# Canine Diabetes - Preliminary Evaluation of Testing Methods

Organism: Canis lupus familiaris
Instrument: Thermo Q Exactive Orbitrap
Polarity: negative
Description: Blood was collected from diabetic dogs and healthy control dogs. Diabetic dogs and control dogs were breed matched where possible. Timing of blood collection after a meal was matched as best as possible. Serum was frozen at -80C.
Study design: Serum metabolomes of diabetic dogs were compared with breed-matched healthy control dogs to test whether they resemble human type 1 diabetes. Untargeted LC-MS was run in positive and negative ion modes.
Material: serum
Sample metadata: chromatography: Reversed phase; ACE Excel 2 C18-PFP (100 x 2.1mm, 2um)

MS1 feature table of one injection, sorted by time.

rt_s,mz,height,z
659,197.9631,1.0e5,-
659,363.1247,5.0e5,1
659,248.9603,1.7e5,1
659,229.1444,4.2e5,1
659,425.0954,7.6e4,1
660,395.1822,9.1e4,1
661,122.0361,2.5e5,1
661,134.0361,1.5e5,-
661,108.0202,9.0e4,-
661,149.0468,7.9e4,-
661,127.0513,7.1e4,-
661,129.9758,1.8e5,-
663,88.9877,3.7e5,-
664,449.2756,3.8e5,-
664,229.1443,1.0e5,-
664,365.2097,2.1e5,1
664,387.1921,7.5e4,1
664,459.1917,7.4e4,1
665,397.2205,4.2e5,1
665,439.2468,1.4e5,-
665,450.2791,9.4e4,-
666,88.0036,1.1e5,-
667,179.0712,1.6e5,-
667,180.0794,1.2e5,-
667,251.1287,7.2e4,1
668,241.1445,7.3e4,-
669,307.1299,3.2e5,1
669,190.0509,1.2e5,-
670,239.0596,1.7e5,-
670,186.0560,8.2e4,-
671,288.1452,3.3e5,1
671,214.0722,1.6e5,1
672,300.9379,1.1e5,-
672,401.0876,1.0e5,1
673,125.0972,9.0e4,-
673,237.0744,1.2e5,-
674,102.9566,5.6e5,-
674,104.9537,2.0e5,-
674,185.1182,7.8e4,1
674,121.0520,1.2e5,-
